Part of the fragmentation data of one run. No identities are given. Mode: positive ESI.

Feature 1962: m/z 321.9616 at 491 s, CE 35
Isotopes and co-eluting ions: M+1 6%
- major, 20-100%: 277.984

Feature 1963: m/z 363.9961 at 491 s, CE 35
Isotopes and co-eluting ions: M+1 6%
- moderate, 5-20%: 229.996, 332.058, 304.023, 317.963, 333.974, 310.743, 302.040, 229.259, 321.187, 257.865, 307.231, 305.196, 337.306, 322.856
- major, 20-100%: 319.937, 345.799, 274.026, 349.187

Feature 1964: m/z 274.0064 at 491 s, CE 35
- minor, 0-5%: 165.130, 239.779, 190.835, 231.250, 267.029, 220.064, 245.787, 233.155, 108.968, 260.765
- moderate, 5-20%: 231.925, 248.054, 235.070, 228.129, 219.220
- major, 20-100%: 229.953, 204.057, 186.011

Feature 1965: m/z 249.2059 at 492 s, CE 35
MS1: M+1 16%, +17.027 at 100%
- minor, 0-5%: 205.115, 202.961, 158.978
- moderate, 5-20%: 117.087, 230.975, 175.037, 100.964
- major, 20-100%: 173.077

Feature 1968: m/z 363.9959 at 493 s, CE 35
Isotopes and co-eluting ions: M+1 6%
- moderate, 5-20%: 302.066, 322.935, 284.062, 304.106, 305.119, 318.993, 213.919, 336.214, 307.164, 318.035, 247.994, 291.841, 276.071
- major, 20-100%: 320.010, 345.916, 273.941, 348.730, 230.030

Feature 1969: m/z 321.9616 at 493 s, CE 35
- major, 20-100%: 277.982

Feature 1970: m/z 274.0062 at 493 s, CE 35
- minor, 0-5%: 203.167, 188.042, 245.963, 252.905, 232.908, 147.143, 205.065, 258.774, 189.959
- moderate, 5-20%: 232.006, 213.900, 247.976, 235.057, 234.260
- major, 20-100%: 229.965, 257.898, 185.968, 203.964

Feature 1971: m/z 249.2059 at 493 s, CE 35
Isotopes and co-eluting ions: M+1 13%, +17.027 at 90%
- minor, 0-5%: 101.021, 205.094, 133.033, 203.039
- moderate, 5-20%: 230.995, 175.020
- major, 20-100%: 173.071, 115.001

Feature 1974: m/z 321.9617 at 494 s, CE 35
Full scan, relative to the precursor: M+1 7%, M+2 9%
- major, 20-100%: 277.962

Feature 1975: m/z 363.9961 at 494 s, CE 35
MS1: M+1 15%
- minor, 0-5%: 193.133, 348.969, 345.023, 306.945
- moderate, 5-20%: 303.945, 317.928, 256.120, 342.943, 186.091, 347.124, 322.945, 302.082, 299.211, 283.170, 230.159
- major, 20-100%: 319.896, 274.009, 346.043

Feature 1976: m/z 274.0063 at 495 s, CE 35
- minor, 0-5%: 247.898, 174.003, 255.773, 233.235, 147.140, 244.806, 259.089, 179.180, 135.130
- moderate, 5-20%: 203.918, 231.768, 233.948, 203.219, 214.009
- major, 20-100%: 229.990, 258.100, 186.013, 234.889

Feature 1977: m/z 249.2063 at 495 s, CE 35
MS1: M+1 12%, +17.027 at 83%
- minor, 0-5%: 101.072, 202.955, 132.979
- moderate, 5-20%: 230.962, 117.144, 175.133, 204.993
- major, 20-100%: 173.000, 115.027

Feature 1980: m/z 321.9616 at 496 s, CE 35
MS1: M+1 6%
- major, 20-100%: 277.932

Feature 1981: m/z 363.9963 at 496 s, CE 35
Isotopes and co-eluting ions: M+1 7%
- moderate, 5-20%: 230.108, 229.030, 343.677, 341.968, 210.059, 303.986, 256.234, 248.040, 273.289, 299.301, 314.860, 184.231, 240.042, 332.133
- major, 20-100%: 319.979, 274.066, 345.924, 317.934

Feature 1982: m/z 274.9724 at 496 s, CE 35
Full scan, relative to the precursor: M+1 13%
- minor, 0-5%: 212.198, 254.861, 220.106, 210.120, 191.111, 227.982, 165.147, 205.810
- moderate, 5-20%: 214.092, 234.868, 247.916, 260.134, 202.039
- major, 20-100%: 229.901, 186.002, 257.981, 203.902, 231.964

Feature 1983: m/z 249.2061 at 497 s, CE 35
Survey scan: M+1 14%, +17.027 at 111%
- minor, 0-5%: 159.207, 220.948, 232.070, 191.166, 222.974, 206.258, 176.930
- moderate, 5-20%: 203.029, 187.156, 133.142, 193.180
- major, 20-100%: 115.079, 117.017, 230.909, 175.074, 205.021

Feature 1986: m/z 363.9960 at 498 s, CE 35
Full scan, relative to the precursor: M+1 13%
- moderate, 5-20%: 319.153, 318.136, 307.248, 301.983, 351.980, 273.050, 256.047, 229.977, 322.220, 321.044, 332.173, 337.854, 334.333, 347.116
- major, 20-100%: 320.080, 345.930, 274.059, 303.984

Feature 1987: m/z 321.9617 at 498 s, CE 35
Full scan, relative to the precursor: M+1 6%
- major, 20-100%: 277.904

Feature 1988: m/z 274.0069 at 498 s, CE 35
- minor, 0-5%: 213.979, 215.218, 253.174, 268.052, 123.157, 233.140, 147.011, 212.086, 165.215, 227.860, 205.023
- moderate, 5-20%: 204.029, 232.003, 234.993, 248.053
- major, 20-100%: 229.928, 257.720, 186.001

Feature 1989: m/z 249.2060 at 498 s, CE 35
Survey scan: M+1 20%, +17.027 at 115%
- minor, 0-5%: 159.184, 202.900
- moderate, 5-20%: 117.033, 231.142, 174.879, 101.077, 205.076
- major, 20-100%: 173.031, 115.022

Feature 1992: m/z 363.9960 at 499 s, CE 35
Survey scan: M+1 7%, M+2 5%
- minor, 0-5%: 262.107, 337.076
- moderate, 5-20%: 229.125, 346.022, 345.358, 318.033, 322.998, 257.918, 347.996, 333.672, 248.047, 331.917, 230.101, 289.944
- major, 20-100%: 320.033, 273.988, 304.029, 301.982

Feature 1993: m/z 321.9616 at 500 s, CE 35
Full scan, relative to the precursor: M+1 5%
- major, 20-100%: 277.949

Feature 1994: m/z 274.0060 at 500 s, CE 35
- minor, 0-5%: 164.955, 94.915, 228.940, 219.901, 212.102, 240.187
- moderate, 5-20%: 257.277, 204.038, 247.960, 235.045, 232.058, 214.150, 203.035, 234.121, 253.132
- major, 20-100%: 230.012, 257.959, 185.914

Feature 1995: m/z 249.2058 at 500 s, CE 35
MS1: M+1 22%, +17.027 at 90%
- minor, 0-5%: 205.136, 203.029
- moderate, 5-20%: 117.085, 231.144, 175.031, 101.059
- major, 20-100%: 173.038, 115.028

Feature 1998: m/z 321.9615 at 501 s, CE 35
- major, 20-100%: 277.971

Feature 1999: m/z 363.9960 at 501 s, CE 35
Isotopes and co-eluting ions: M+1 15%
- moderate, 5-20%: 317.679, 229.965, 256.050, 276.968, 350.097, 258.024, 235.146, 266.112, 288.183, 289.943, 355.208, 152.037
- major, 20-100%: 320.062, 274.037, 304.037, 301.873, 346.012, 345.218

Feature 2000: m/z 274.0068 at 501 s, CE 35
- minor, 0-5%: 190.132, 135.065, 252.908, 246.177, 187.996, 211.921, 158.193
- moderate, 5-20%: 204.050, 248.070, 234.961, 232.013, 214.045
- major, 20-100%: 229.940, 258.057, 185.914

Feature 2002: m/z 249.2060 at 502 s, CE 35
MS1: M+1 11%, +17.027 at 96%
- minor, 0-5%: 203.039, 220.946, 159.015
- moderate, 5-20%: 117.013, 230.962, 175.069, 101.100, 205.048
- major, 20-100%: 173.042, 115.059

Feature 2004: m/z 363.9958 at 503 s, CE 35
- moderate, 5-20%: 258.028, 284.018, 333.751, 239.887, 317.130, 335.197, 308.072, 337.846, 301.241, 327.760, 310.808, 332.098
- major, 20-100%: 320.076, 273.997, 345.669, 303.914, 301.942, 318.040

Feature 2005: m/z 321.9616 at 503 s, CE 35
- major, 20-100%: 277.982

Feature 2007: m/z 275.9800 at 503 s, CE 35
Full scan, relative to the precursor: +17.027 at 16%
- minor, 0-5%: 211.982, 220.122, 248.995, 233.045, 262.841, 177.161, 201.200, 247.848, 215.009
- moderate, 5-20%: 258.035, 234.828, 232.019, 213.906, 253.013, 274.093
- major, 20-100%: 229.941, 186.002, 203.999

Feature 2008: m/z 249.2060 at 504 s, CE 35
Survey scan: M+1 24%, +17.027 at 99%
- minor, 0-5%: 193.156, 133.022
- moderate, 5-20%: 117.118, 231.017, 175.025, 205.031, 101.065
- major, 20-100%: 173.082, 115.081

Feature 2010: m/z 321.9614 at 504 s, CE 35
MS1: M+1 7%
- minor, 0-5%: 259.982
- major, 20-100%: 277.949

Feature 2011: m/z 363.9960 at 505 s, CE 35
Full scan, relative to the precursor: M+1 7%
- moderate, 5-20%: 346.149, 300.097, 345.336, 308.748, 354.350, 327.881, 254.304, 318.137, 349.796, 288.048, 281.130, 316.296
- major, 20-100%: 319.993, 273.935, 302.008, 229.938, 323.183, 304.074

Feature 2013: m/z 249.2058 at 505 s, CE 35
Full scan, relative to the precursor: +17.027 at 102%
- minor, 0-5%: 203.014, 132.988, 223.025
- moderate, 5-20%: 117.118, 230.997, 175.115, 205.027, 101.053
- major, 20-100%: 173.029, 115.033

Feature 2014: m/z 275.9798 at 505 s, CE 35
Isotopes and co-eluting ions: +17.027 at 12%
- minor, 0-5%: 233.282, 190.977, 184.213, 255.739, 123.152, 239.207
- moderate, 5-20%: 247.878, 234.923, 204.012, 213.940, 252.914, 274.036, 201.200
- major, 20-100%: 230.022, 257.987, 186.033, 257.259, 231.930

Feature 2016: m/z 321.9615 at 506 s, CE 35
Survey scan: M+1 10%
- major, 20-100%: 278.015

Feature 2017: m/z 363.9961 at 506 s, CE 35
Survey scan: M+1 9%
- moderate, 5-20%: 317.704, 214.064, 346.944, 258.106, 289.991, 350.659, 274.896, 255.924, 266.334, 349.286, 249.875
- major, 20-100%: 273.997, 320.015, 345.875, 304.049, 302.056, 230.062, 345.195

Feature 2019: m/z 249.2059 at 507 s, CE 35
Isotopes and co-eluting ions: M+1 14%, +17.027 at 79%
- minor, 0-5%: 205.022, 203.015, 133.095, 193.237
- moderate, 5-20%: 230.905, 175.197
- major, 20-100%: 173.087

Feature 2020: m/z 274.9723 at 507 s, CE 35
- minor, 0-5%: 234.034, 164.183, 204.946, 134.948, 260.923
- moderate, 5-20%: 247.866, 232.009, 213.943, 203.052, 165.108, 233.037, 262.057
- major, 20-100%: 230.089, 185.948, 257.898, 257.249, 203.988, 234.994

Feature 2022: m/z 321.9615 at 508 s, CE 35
- major, 20-100%: 277.953

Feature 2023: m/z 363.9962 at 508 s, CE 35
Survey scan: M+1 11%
- moderate, 5-20%: 346.070, 319.017, 302.029, 345.059, 317.771, 230.094, 306.143, 231.279, 273.270, 316.119, 348.177, 205.003, 334.108, 283.905, 276.132
- major, 20-100%: 320.098, 274.016, 303.980

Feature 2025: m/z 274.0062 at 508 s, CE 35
- minor, 0-5%: 183.998, 246.001, 259.012, 228.009
- moderate, 5-20%: 257.287, 186.001, 247.979, 203.974, 234.887, 231.969, 214.025, 234.267, 165.194, 233.033, 261.005, 266.880
- major, 20-100%: 229.927, 258.048

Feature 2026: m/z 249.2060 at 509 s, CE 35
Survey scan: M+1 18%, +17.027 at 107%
- minor, 0-5%: 205.117, 203.010
- moderate, 5-20%: 117.138, 230.942, 174.958, 101.011
- major, 20-100%: 173.135, 115.150

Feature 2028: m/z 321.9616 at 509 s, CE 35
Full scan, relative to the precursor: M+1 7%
- major, 20-100%: 277.956

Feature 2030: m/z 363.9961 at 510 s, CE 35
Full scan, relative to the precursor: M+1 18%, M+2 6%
- moderate, 5-20%: 322.366, 230.069, 347.116, 355.223, 301.998, 230.979, 319.177, 299.168, 255.996, 290.167, 305.336, 275.962
- major, 20-100%: 274.003, 320.060, 346.108, 317.696, 348.922, 303.954

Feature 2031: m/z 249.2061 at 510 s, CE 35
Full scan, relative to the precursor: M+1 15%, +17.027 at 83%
- minor, 0-5%: 203.067
- moderate, 5-20%: 117.068, 231.021, 101.104, 175.145, 205.031
- major, 20-100%: 173.056, 114.978

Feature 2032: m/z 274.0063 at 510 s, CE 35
- moderate, 5-20%: 232.091, 248.027, 149.193, 260.966, 147.053, 214.065, 239.778, 219.045, 259.855, 261.709, 206.086, 219.975, 188.024
- major, 20-100%: 230.023, 258.073, 203.981, 235.072, 186.065

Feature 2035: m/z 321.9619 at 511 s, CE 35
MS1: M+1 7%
- major, 20-100%: 277.968

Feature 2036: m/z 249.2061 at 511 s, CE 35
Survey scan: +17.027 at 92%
- minor, 0-5%: 133.033, 203.103
- moderate, 5-20%: 117.054, 231.049, 175.023, 205.083
- major, 20-100%: 173.081, 115.098

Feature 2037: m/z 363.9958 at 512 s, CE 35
- moderate, 5-20%: 316.065, 352.722, 333.907, 316.844, 230.198, 304.336, 290.256, 335.267, 276.938, 266.202, 212.135, 275.865
- major, 20-100%: 319.971, 274.075, 345.897, 318.021, 349.233, 323.103

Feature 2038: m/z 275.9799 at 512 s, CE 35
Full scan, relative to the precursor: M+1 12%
- minor, 0-5%: 211.165, 169.203, 232.800, 178.190, 211.948, 191.221, 261.974
- moderate, 5-20%: 231.865, 257.089, 204.092, 234.921, 214.053, 248.025, 231.096, 233.782
- major, 20-100%: 229.949, 257.992, 185.947

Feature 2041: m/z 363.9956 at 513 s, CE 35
- moderate, 5-20%: 221.123, 340.918, 347.215, 319.265, 283.971, 331.806, 327.929, 304.051
- major, 20-100%: 320.009, 273.955, 345.960, 316.110, 345.089, 228.249, 256.065, 308.073, 348.981, 301.832

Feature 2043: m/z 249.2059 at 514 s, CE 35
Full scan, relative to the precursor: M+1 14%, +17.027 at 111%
- minor, 0-5%: 202.978
- moderate, 5-20%: 117.072, 230.994, 204.969, 175.179, 101.113
- major, 20-100%: 173.191, 115.027

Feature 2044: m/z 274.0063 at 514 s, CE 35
- minor, 0-5%: 253.152, 245.894, 205.133, 146.962
- moderate, 5-20%: 232.040, 212.021, 214.087, 232.973, 210.156, 261.215, 137.093
- major, 20-100%: 229.908, 258.098, 204.007, 234.834, 257.215, 247.876, 185.950

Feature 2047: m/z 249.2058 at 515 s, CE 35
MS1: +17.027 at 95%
- minor, 0-5%: 205.052
- moderate, 5-20%: 117.109, 231.152, 101.047, 175.018
- major, 20-100%: 173.029, 114.987

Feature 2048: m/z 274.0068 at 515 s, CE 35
- moderate, 5-20%: 214.120, 232.081, 234.030, 252.999, 259.967, 233.053, 202.239, 266.895, 164.983, 175.181, 193.056
- major, 20-100%: 230.087, 257.302, 234.957, 257.997, 185.957, 203.960, 247.874

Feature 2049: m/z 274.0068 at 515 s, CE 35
- moderate, 5-20%: 187.958, 95.007, 228.062, 215.046, 177.217, 250.940, 242.196, 165.997, 231.040
- major, 20-100%: 256.139, 233.013, 184.084, 186.814, 201.200, 229.890, 210.123, 246.046, 202.140

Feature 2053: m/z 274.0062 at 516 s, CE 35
- moderate, 5-20%: 253.298, 245.226, 177.034, 149.193, 210.103, 204.214, 227.279, 249.028
- major, 20-100%: 255.201, 256.033, 230.066, 232.934, 184.090, 201.958, 189.165, 187.001, 246.165, 228.082

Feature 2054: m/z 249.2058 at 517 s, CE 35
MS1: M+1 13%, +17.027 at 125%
- minor, 0-5%: 202.982, 221.002, 193.243
- moderate, 5-20%: 117.041, 230.881, 175.036, 100.974, 205.005
- major, 20-100%: 173.023, 115.091

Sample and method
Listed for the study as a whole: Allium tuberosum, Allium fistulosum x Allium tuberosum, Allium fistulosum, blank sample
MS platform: LTQ-FT (Thermo Fisher Scientific)
This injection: cultivar: Nissatonegi; organism: Allium fistulosum; tissue: leaf
Title: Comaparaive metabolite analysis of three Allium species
